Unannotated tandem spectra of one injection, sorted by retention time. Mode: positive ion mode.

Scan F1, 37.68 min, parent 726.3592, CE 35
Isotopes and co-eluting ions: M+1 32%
{707.7599, 999};
{627.3828, 998};
{613.4039, 681};
{596.4381, 638};
{628.5662, 432};
{315.2032, 391};
{445.1913, 242};
{368.0957, 231};
{609.0823, 227};
{468.9554, 186};
{614.4728, 180};
{496.8835, 163};
{328.2117, 158};
{609.7989, 152};
{703.0397, 149};
{486.8674, 135};
{667.2916, 107};
{499.3760, 103};
{514.4346, 98};
{275.2282, 98};
{466.0534, 97};
{387.9218, 91};
{372.6772, 85};
{685.1310, 81};
{641.2706, 67};
{470.4504, 66};
{432.1908, 55};
{454.0610, 55}

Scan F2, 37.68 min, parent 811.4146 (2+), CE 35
{736.6252, 999};
{680.1011, 498};
{737.4701, 228};
{1165.5327, 150};
{788.1460, 146};
{1164.5768, 133};
{666.1210, 124};
{722.6711, 117};
{680.9411, 111};
{793.2320, 89};
{794.1292, 65};
{788.9404, 64};
{1065.3748, 60};
{1222.5623, 59};
{801.7648, 58};
{723.4363, 55};
{1221.5015, 47};
{1066.4548, 47};
{728.1461, 44};
{1166.5896, 42};
{994.3741, 39};
{666.9446, 32};
{1223.5516, 32};
{308.2664, 23};
{456.1634, 22};
{995.4963, 22};
{538.1616, 22}

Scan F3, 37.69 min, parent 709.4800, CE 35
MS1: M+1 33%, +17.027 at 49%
{597.5991, 999};
{596.9669, 174};
{691.2789, 31};
{317.1946, 31};
{611.4489, 26};
{579.5502, 26}

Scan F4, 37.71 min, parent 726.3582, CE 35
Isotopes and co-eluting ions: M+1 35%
{596.4446, 999};
{613.5665, 515};
{627.3052, 510};
{707.5324, 419};
{628.4440, 374};
{614.4803, 364};
{333.3248, 278};
{609.4785, 244};
{708.2546, 205};
{608.1828, 157};
{278.0488, 152};
{316.3318, 99};
{645.5482, 95};
{353.4166, 94};
{698.6671, 83};
{350.3852, 75};
{539.3930, 72};
{612.2686, 68};
{710.3461, 68};
{689.2991, 68};
{703.3482, 55};
{372.4151, 51};
{334.1591, 49};
{292.8811, 43};
{697.5991, 40};
{667.2249, 37};
{516.6201, 36};
{331.1976, 32}

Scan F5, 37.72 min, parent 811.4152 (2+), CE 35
{736.5853, 999};
{680.0537, 469};
{737.4330, 215};
{788.1022, 213};
{1164.5293, 143};
{1165.5491, 135};
{666.1021, 118};
{723.0834, 101};
{680.9291, 82};
{722.3748, 73};
{1065.4958, 72};
{801.7669, 61};
{793.1342, 59};
{793.8842, 56};
{789.1039, 55};
{1066.4940, 51};
{1222.7061, 50};
{1221.4919, 48};
{727.8900, 46};
{994.4233, 41};
{1166.6409, 40};
{995.4221, 28};
{308.2424, 28}

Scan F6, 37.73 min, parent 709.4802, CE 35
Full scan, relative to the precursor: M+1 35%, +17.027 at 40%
{597.4433, 999};
{691.3253, 31};
{579.3206, 29};
{611.5019, 26}

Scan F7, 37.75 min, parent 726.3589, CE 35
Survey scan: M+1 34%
{596.4036, 999};
{595.7344, 679};
{333.0891, 589};
{708.2602, 573};
{707.0411, 528};
{612.9687, 480};
{514.7295, 440};
{613.8266, 423};
{628.4957, 407};
{614.6130, 344};
{654.3922, 253};
{666.4282, 224};
{374.0712, 219};
{617.1334, 218};
{538.1423, 184};
{685.3433, 179};
{323.0378, 172};
{498.1566, 167};
{573.6551, 147};
{539.3918, 144};
{334.3280, 135};
{307.8048, 130};
{372.2548, 127};
{564.2123, 127};
{431.6626, 116};
{318.3893, 115};
{458.3571, 113};
{353.0657, 111}

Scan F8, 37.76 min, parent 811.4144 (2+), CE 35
{736.6528, 999};
{680.1093, 407};
{737.4277, 242};
{788.1614, 140};
{1165.5208, 137};
{1164.5680, 115};
{722.7438, 104};
{666.1223, 102};
{680.9695, 97};
{788.9809, 83};
{801.8703, 62};
{1222.6558, 59};
{1066.4641, 59};
{1065.5067, 59};
{793.8880, 50};
{727.9936, 49};
{1221.6023, 48};
{793.2271, 46};
{1166.4878, 39};
{995.5656, 33};
{666.9241, 30};
{723.4404, 30};
{308.2045, 25};
{994.4839, 24};
{456.1520, 23};
{1067.5276, 21}

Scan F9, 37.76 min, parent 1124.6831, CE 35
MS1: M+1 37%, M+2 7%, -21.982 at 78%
{1066.6469, 999};
{1065.6555, 425};
{1106.6412, 264};
{1105.6592, 103};
{995.5844, 73};
{994.6526, 41};
{1096.7117, 34};
{1038.6255, 30};
{864.5015, 27};
{1037.8833, 26};
{1067.6140, 23};
{899.3632, 21}

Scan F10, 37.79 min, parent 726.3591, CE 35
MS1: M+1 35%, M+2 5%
{613.6230, 999};
{708.2457, 770};
{596.3075, 559};
{627.4380, 494};
{707.1974, 414};
{614.5082, 384};
{469.2134, 360};
{640.5381, 272};
{628.7779, 253};
{609.3596, 207};
{334.3904, 161};
{653.5353, 152};
{332.9244, 150};
{525.2682, 133};
{621.2528, 127};
{631.1392, 116};
{389.1651, 114};
{612.0089, 113};
{415.2817, 109};
{353.7966, 104};
{702.6396, 99};
{487.2229, 96};
{599.8764, 95};
{372.2592, 94};
{378.1953, 84};
{342.9050, 83};
{578.2520, 76};
{608.2123, 67}

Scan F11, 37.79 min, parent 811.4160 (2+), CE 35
{736.6135, 999};
{680.1144, 505};
{737.3967, 183};
{1164.5267, 166};
{788.5037, 150};
{722.6396, 142};
{1165.5350, 108};
{681.0643, 102};
{1065.4863, 76};
{787.8326, 73};
{666.6237, 65};
{793.1891, 53};
{1221.6765, 50};
{1222.7283, 47};
{727.7911, 47};
{794.0515, 44};
{801.7277, 41};
{995.3837, 40};
{994.3736, 39};
{665.8138, 38};
{1066.4680, 37};
{738.0442, 34};
{723.5999, 29};
{308.2087, 26};
{1166.6041, 26}

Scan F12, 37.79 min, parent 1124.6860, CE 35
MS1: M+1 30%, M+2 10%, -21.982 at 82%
{1066.6509, 999};
{1065.6709, 417};
{1106.6353, 245};
{1105.6700, 98};
{995.6278, 69};
{1096.6960, 34};
{994.5963, 33};
{1038.6526, 29};
{1067.5419, 25}

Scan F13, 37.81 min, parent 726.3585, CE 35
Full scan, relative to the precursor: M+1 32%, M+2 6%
{627.4672, 999};
{708.1140, 651};
{596.4586, 566};
{613.3273, 520};
{628.5966, 274};
{662.2574, 218};
{631.4791, 166};
{414.4443, 155};
{369.4540, 155};
{614.7761, 144};
{333.2861, 132};
{488.1158, 125};
{685.2779, 122};
{468.1265, 112};
{655.3600, 105};
{297.1392, 98};
{575.6658, 88};
{331.1741, 87};
{702.9595, 80};
{540.1851, 71};
{443.7363, 71};
{332.3253, 66};
{433.0195, 64};
{334.4042, 56};
{709.3992, 54};
{319.1486, 52};
{345.1480, 46};
{592.8615, 44}

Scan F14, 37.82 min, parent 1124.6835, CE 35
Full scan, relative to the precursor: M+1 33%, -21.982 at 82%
{1065.6167, 999};
{1066.5947, 921};
{1105.6692, 232};
{1106.6428, 211};
{994.5757, 73};
{995.5813, 62};
{1095.6172, 37};
{1038.6643, 37};
{1096.6575, 36};
{1037.6332, 30};
{863.4617, 25};
{864.5515, 20}

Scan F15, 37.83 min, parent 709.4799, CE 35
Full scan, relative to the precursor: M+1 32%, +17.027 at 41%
{597.5572, 999};
{611.3629, 40};
{691.6078, 32};
{596.1513, 29};
{523.4130, 22}

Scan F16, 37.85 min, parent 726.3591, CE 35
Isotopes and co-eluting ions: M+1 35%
{627.4676, 999};
{708.4276, 548};
{614.5293, 533};
{596.5001, 429};
{333.1900, 383};
{628.4647, 375};
{613.4136, 340};
{597.3755, 279};
{499.8998, 266};
{685.1883, 211};
{702.6870, 206};
{652.6238, 205};
{611.6435, 203};
{680.6044, 190};
{445.2761, 174};
{385.1835, 171};
{353.2585, 163};
{609.3093, 156};
{518.5521, 153};
{514.4755, 150};
{257.3121, 150};
{241.0069, 149};
{585.4509, 135};
{334.2448, 128};
{470.2184, 124};
{625.4606, 121};
{707.7974, 120};
{487.0596, 118}

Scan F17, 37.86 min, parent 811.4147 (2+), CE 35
{736.6345, 999};
{680.1348, 449};
{737.4729, 220};
{788.5177, 144};
{1165.5403, 142};
{1164.4998, 125};
{722.6482, 114};
{666.5176, 106};
{680.9724, 101};
{787.8110, 79};
{793.2177, 74};
{794.0143, 70};
{1065.5035, 69};
{1221.5359, 61};
{801.6635, 57};
{1222.6046, 51};
{727.7921, 43};
{1166.5314, 40};
{665.7679, 39};
{1066.4602, 37};
{995.4576, 34};
{723.5059, 33};
{994.3950, 30};
{728.6124, 27};
{538.3081, 27};
{308.2383, 25};
{1223.5374, 25};
{555.1491, 23}

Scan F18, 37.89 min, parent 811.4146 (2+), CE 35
{736.6672, 999};
{680.5372, 332};
{679.8378, 279};
{737.4728, 197};
{1164.5220, 159};
{788.6704, 148};
{666.1418, 129};
{1165.5479, 117};
{722.5986, 114};
{787.8934, 106};
{1065.5135, 75};
{1222.5881, 57};
{793.7309, 49};
{793.0016, 45};
{1221.5359, 44};
{727.5491, 42};
{728.5341, 41};
{1166.5354, 36};
{801.6344, 35};
{1066.4130, 32};
{994.3558, 28};
{736.0004, 26};
{308.2543, 26};
{995.4203, 23}

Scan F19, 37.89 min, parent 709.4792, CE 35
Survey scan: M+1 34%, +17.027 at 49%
{597.4379, 999};
{596.5853, 139};
{691.3115, 32};
{611.3752, 29};
{579.2709, 21}

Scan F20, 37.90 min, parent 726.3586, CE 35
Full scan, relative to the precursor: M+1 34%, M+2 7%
{596.4023, 999};
{613.4401, 833};
{333.1626, 707};
{627.5136, 690};
{676.4719, 435};
{707.4225, 426};
{708.1220, 411};
{315.2076, 370};
{608.9473, 329};
{465.0629, 275};
{628.6969, 247};
{444.2875, 215};
{646.0040, 204};
{607.5369, 181};
{614.6228, 171};
{706.6994, 127};
{388.8832, 121};
{604.3412, 119};
{682.2058, 113};
{399.2912, 113};
{716.7242, 109};
{343.3606, 100};
{487.7752, 88};
{218.9642, 87};
{560.3660, 79};
{331.1481, 79};
{556.6651, 76};
{630.3563, 68}

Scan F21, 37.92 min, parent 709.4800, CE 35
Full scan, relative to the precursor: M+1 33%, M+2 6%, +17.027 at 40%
{597.4437, 999};
{611.5616, 34};
{691.3931, 26}

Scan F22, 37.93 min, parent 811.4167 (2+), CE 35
{736.9792, 999};
{680.1415, 655};
{736.3251, 407};
{788.1972, 194};
{666.1387, 161};
{680.9870, 159};
{1165.5508, 157};
{1164.5654, 125};
{793.4453, 113};
{722.6044, 105};
{1222.5697, 80};
{1066.5728, 74};
{1221.5011, 74};
{1065.4807, 69};
{788.9944, 60};
{1166.6637, 54};
{802.3796, 46};
{727.6230, 42};
{794.3662, 42};
{801.5846, 41};
{995.4898, 41};
{738.0118, 40};
{667.0252, 39};
{994.6315, 38};
{723.4561, 33};
{728.3122, 32};
{1067.5127, 26};
{308.1207, 26}

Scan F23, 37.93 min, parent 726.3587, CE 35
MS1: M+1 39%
{708.2829, 999};
{627.4985, 658};
{596.8926, 600};
{613.6268, 455};
{685.5189, 444};
{565.4549, 258};
{369.2545, 248};
{699.0108, 239};
{709.3561, 238};
{469.1768, 217};
{487.7625, 188};
{698.0153, 180};
{612.6947, 180};
{463.1877, 173};
{231.1349, 169};
{333.2309, 157};
{663.1495, 128};
{444.1802, 126};
{645.3996, 125};
{455.4313, 123};
{472.2556, 119};
{274.2696, 119};
{609.4612, 118};
{255.3051, 108};
{696.6221, 97};
{273.3308, 91};
{471.5645, 84};
{349.2336, 74}

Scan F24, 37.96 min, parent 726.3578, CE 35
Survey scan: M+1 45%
{613.4675, 999};
{627.2969, 534};
{708.2165, 502};
{707.2692, 390};
{614.5197, 334};
{596.6748, 303};
{639.4822, 241};
{333.1884, 241};
{597.6469, 190};
{472.1033, 186};
{406.3974, 156};
{445.3688, 127};
{288.3076, 118};
{366.1287, 116};
{401.2803, 114};
{446.3622, 101};
{703.3913, 100};
{667.1260, 81};
{586.2056, 81};
{334.2611, 80};
{524.4575, 74};
{609.6334, 63};
{463.2781, 61};
{253.0988, 57};
{320.1445, 55};
{474.2093, 53};
{584.3264, 51};
{469.3416, 50}

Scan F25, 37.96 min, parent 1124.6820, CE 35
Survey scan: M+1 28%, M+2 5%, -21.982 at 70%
{1066.5985, 999};
{1065.6196, 904};
{1106.6106, 270};
{1105.6702, 188};
{995.6362, 81};
{994.5588, 64};
{1096.7073, 38};
{1038.6381, 37};
{1037.6174, 29};
{863.3439, 26};
{1095.6064, 25};
{1067.5096, 20}

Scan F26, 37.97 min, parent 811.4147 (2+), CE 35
{737.0142, 999};
{736.2736, 632};
{680.5203, 431};
{679.8184, 332};
{788.1259, 243};
{1164.5099, 198};
{722.6721, 159};
{1165.4592, 138};
{666.1308, 121};
{793.6956, 120};
{1065.5116, 96};
{801.9679, 94};
{727.9211, 92};
{1222.6180, 83};
{1221.5737, 79};
{1066.4602, 73};
{1166.5300, 60};
{789.0762, 52};
{994.5390, 48};
{666.9460, 47};
{737.9611, 41};
{723.5620, 37};
{308.2045, 33};
{681.3909, 33};
{995.4387, 33};
{671.0781, 29};
{1223.5763, 26};
{1358.7283, 26}

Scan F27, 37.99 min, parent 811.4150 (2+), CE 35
{736.6026, 999};
{680.4641, 326};
{679.8019, 265};
{737.4405, 217};
{788.1706, 176};
{1164.5114, 148};
{1165.6035, 140};
{722.6591, 119};
{666.0808, 111};
{793.1306, 86};
{794.0007, 75};
{1065.3955, 75};
{1221.5260, 58};
{801.7339, 58};
{1222.5986, 52};
{1066.3761, 42};
{1166.6550, 40};
{723.6047, 38};
{727.6378, 37};
{788.9505, 36};
{728.5644, 36};
{994.3712, 35};
{995.4590, 34};
{666.8247, 26};
{681.4247, 25};
{308.1723, 24};
{671.6468, 22};
{779.8965, 21}

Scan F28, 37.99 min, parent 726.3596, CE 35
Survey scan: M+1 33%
{613.3946, 999};
{627.4125, 660};
{596.6191, 637};
{707.4926, 376};
{609.5064, 293};
{371.2048, 270};
{628.5139, 230};
{469.2964, 201};
{614.4818, 182};
{412.4431, 125};
{685.3911, 107};
{708.5135, 97};
{332.7554, 85};
{498.0676, 84};
{318.2913, 84};
{375.1100, 73};
{595.3497, 69};
{444.0806, 68};
{398.9136, 66};
{611.0059, 65};
{619.3635, 57};
{523.3277, 51};
{536.5775, 51};
{653.3329, 44};
{520.4973, 44};
{680.1002, 44};
{483.4065, 42};
{315.1275, 38}

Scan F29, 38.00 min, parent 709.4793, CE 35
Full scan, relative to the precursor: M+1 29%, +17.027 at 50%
{597.4185, 999};
{691.1721, 57};
{595.6408, 30};
{611.5728, 29}

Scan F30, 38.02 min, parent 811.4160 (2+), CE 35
{736.6444, 999};
{680.0366, 429};
{737.4927, 211};
{788.1559, 150};
{680.9374, 140};
{666.1201, 139};
{722.7363, 122};
{1164.5264, 122};
{1165.5261, 117};
{793.5807, 97};
{1065.5282, 55};
{1066.5391, 54};
{1221.5878, 44};
{789.0170, 43};
{727.7101, 43};
{801.7393, 41};
{723.5065, 39};
{994.3826, 39};
{1222.5721, 37};
{1166.4895, 33};
{308.2445, 30};
{728.4721, 29};
{792.7421, 27};
{456.2635, 25};
{794.4254, 25};
{995.3890, 25};
{666.8834, 21}

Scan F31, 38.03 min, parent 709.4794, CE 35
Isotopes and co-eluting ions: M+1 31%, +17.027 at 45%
{597.5410, 999};
{596.6100, 125};
{691.3835, 41};
{317.2836, 28};
{611.1553, 22}

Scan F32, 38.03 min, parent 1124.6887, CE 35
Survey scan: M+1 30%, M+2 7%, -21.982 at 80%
{1066.5942, 999};
{1065.6554, 899};
{1106.6384, 256};
{1105.6514, 210};
{995.5500, 75};
{994.5503, 66};
{1038.6189, 45};
{1096.6545, 33};
{1095.6515, 33};
{1037.6396, 31};
{863.5005, 22}

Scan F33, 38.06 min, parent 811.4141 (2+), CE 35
{737.0841, 999};
{736.4207, 793};
{680.4958, 607};
{788.5992, 272};
{679.7697, 267};
{1165.5309, 213};
{666.1458, 191};
{722.7009, 186};
{1164.4956, 185};
{1222.5815, 110};
{1065.5813, 91};
{793.3559, 77};
{794.0104, 76};
{728.0201, 73};
{801.7875, 70};
{787.8717, 70};
{737.8987, 65};
{1066.5193, 62};
{1166.5360, 60};
{1221.5486, 56};
{995.4726, 56};
{723.5565, 53};
{308.1135, 45};
{994.6119, 44};
{666.9895, 37};
{456.2114, 34};
{802.4627, 31};
{421.2364, 31}

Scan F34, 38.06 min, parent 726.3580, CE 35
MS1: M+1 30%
{685.2184, 999};
{627.2886, 935};
{613.3696, 810};
{614.4368, 784};
{707.7588, 771};
{596.7856, 700};
{666.3871, 598};
{628.4012, 589};
{333.2892, 468};
{483.0903, 428};
{341.2997, 351};
{679.3981, 333};
{310.1127, 331};
{670.2221, 266};
{260.9986, 216};
{351.0864, 213};
{688.3401, 207};
{526.6286, 201};
{509.5450, 185};
{597.5407, 180};
{334.1693, 173};
{493.1597, 166};
{321.2982, 159};
{523.1234, 154};
{293.2458, 145};
{487.3519, 144};
{502.8942, 125};
{708.8378, 113}

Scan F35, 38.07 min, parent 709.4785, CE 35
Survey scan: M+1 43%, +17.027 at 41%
{597.4188, 999};
{611.4539, 42};
{691.5275, 32}

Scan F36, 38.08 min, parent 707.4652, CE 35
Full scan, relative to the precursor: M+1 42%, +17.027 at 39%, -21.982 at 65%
{595.5490, 999};
{613.5665, 43};
{521.5571, 31};
{317.3521, 24};
{689.2874, 22};
{609.3218, 21};
{559.6645, 21};
{539.6999, 20}

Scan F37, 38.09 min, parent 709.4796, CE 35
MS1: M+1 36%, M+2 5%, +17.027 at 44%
{597.3928, 999};
{691.4236, 31}

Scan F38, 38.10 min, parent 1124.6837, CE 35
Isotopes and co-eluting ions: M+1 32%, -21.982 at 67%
{1065.6915, 999};
{1066.6194, 985};
{1106.6145, 256};
{1105.6328, 238};
{994.6155, 82};
{995.6714, 71};
{1037.6466, 41};
{1096.5841, 35};
{1038.6880, 32};
{1095.6409, 30};
{863.4762, 27}

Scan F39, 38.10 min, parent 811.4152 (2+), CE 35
{736.9839, 999};
{736.2861, 463};
{680.4576, 455};
{788.1904, 201};
{679.7663, 197};
{666.1737, 171};
{1165.5593, 151};
{722.6960, 132};
{1164.5581, 129};
{789.0922, 102};
{1222.5757, 80};
{793.2537, 74};
{1065.4766, 70};
{1066.5276, 66};
{1221.5354, 65};
{1166.5725, 57};
{994.5705, 56};
{728.0193, 55};
{794.0862, 51};
{681.4519, 42};
{801.8077, 42};
{666.9265, 39};
{737.9311, 36};
{1067.5116, 28};
{1223.6559, 27};
{995.7045, 25};
{456.1730, 24};
{723.6583, 21}

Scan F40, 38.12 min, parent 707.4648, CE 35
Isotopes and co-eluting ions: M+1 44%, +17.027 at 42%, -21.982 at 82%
{595.4059, 999};
{613.4589, 70};
{577.3527, 31};
{539.5553, 31};
{689.3145, 31};
{609.4575, 29};
{485.5424, 21}

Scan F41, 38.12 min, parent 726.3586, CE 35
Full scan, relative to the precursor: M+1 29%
{613.4691, 999};
{609.3325, 746};
{333.1741, 670};
{627.6397, 627};
{628.3903, 518};
{708.3873, 473};
{626.0728, 432};
{703.1445, 346};
{372.1805, 323};
{509.1807, 304};
{667.5115, 298};
{329.0005, 289};
{685.6247, 284};
{446.1449, 283};
{651.3599, 281};
{459.9962, 247};
{596.5198, 241};
{378.1885, 235};
{313.3694, 221};
{334.2720, 210};
{530.1977, 181};
{344.1074, 180};
{707.5530, 171};
{595.6707, 160};
{315.3731, 160};
{445.3047, 148};
{625.4577, 139};
{454.2955, 123}

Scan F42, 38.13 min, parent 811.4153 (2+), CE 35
{736.5845, 999};
{680.4814, 280};
{679.7804, 236};
{737.4898, 184};
{1164.5548, 177};
{788.1100, 142};
{1165.5728, 114};
{723.0841, 84};
{666.5119, 78};
{793.7289, 77};
{665.8240, 76};
{801.8079, 65};
{722.3917, 64};
{1065.4304, 60};
{1221.5719, 55};
{1222.5743, 42};
{1066.5787, 42};
{789.0178, 37};
{681.4323, 35};
{994.4164, 35};
{728.1356, 33};
{1166.5472, 32};
{792.8094, 28};
{308.2354, 22}

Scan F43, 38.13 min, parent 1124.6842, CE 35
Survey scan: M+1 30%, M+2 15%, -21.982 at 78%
{1066.6399, 999};
{1065.7126, 923};
{1106.5947, 246};
{1105.6313, 205};
{994.6167, 76};
{995.7253, 70};
{1038.7202, 40};
{1096.5492, 35};
{1095.5497, 31};
{1037.6111, 25};
{1067.6344, 24};
{863.4928, 22};
{864.5381, 22}

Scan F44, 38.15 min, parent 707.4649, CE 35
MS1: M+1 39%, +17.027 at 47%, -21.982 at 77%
{595.4551, 999};
{613.6268, 69};
{521.4920, 50};
{689.3939, 35};
{577.5134, 35};
{609.3334, 29};
{559.5469, 21}

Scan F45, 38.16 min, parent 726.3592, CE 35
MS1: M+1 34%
{613.3832, 999};
{628.4644, 971};
{596.3846, 768};
{333.3702, 685};
{627.4635, 652};
{707.1266, 498};
{428.1829, 375};
{679.3631, 372};
{515.2097, 356};
{651.8382, 348};
{689.5972, 321};
{614.6926, 301};
{271.2211, 282};
{465.9975, 274};
{708.6512, 220};
{540.3245, 170};
{645.6260, 170};
{315.0743, 170};
{632.4526, 162};
{680.2133, 158};
{631.6301, 154};
{604.6253, 150};
{485.2094, 146};
{595.3696, 142};
{609.4623, 141};
{267.2451, 140};
{514.4213, 139};
{555.9967, 132}

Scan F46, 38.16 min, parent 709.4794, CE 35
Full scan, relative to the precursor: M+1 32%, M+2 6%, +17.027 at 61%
{597.5749, 999};
{596.8563, 95};
{691.5461, 66};
{611.5945, 31}

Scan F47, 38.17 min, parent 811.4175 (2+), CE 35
{736.7305, 999};
{680.1789, 460};
{737.4525, 283};
{788.5070, 212};
{1165.5746, 171};
{681.0997, 126};
{1164.6265, 123};
{722.8286, 107};
{666.1527, 95};
{793.8398, 62};
{1066.4783, 57};
{1166.6418, 52};
{1222.6418, 49};
{1221.7693, 47};
{1065.3871, 44};
{723.5043, 41};
{801.8821, 39};
{666.9218, 36};
{793.2107, 36};
{1223.6399, 30};
{994.5334, 30};
{789.5877, 29};
{787.7571, 28};
{728.6630, 25};
{794.5369, 22};
{308.2670, 21}

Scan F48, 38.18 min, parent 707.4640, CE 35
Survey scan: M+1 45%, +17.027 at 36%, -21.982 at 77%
{595.4426, 999};
{689.4410, 41};
{609.4622, 34};
{613.6696, 33};
{675.4926, 25};
{521.3272, 24};
{317.2656, 23}

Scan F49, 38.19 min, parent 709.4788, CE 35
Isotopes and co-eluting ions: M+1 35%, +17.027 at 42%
{597.4728, 999};
{691.5073, 31};
{611.4803, 26}

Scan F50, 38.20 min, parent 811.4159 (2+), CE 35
{736.5908, 999};
{680.1056, 443};
{737.4703, 203};
{788.4882, 159};
{1164.5212, 140};
{722.6747, 126};
{1165.5667, 108};
{681.0275, 107};
{666.0455, 105};
{787.8298, 101};
{793.1453, 71};
{1221.6046, 66};
{1065.4170, 60};
{1222.5190, 56};
{801.5060, 51};
{728.1645, 46};
{794.0184, 46};
{1166.5608, 42};
{1066.4360, 42};
{994.4590, 38};
{802.2982, 36};
{308.2773, 24};
{666.8331, 22};
{789.4154, 22};
{1223.5762, 21}

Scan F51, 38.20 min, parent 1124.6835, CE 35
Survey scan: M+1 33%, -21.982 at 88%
{1066.6084, 999};
{1065.6040, 568};
{1106.7072, 234};
{1105.7465, 143};
{995.6764, 64};
{994.7054, 53};
{1096.6460, 41};
{1038.6675, 37};
{1037.7264, 26};
{1062.7527, 23}

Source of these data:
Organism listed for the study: Brassica oleracea var. capitata
Acquired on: LTQ-FT (Thermo Fisher Scientific)
This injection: tissue: leaf; organism: Brassica oleracea var. capitata; cultivar: Kinkei201gou
Study: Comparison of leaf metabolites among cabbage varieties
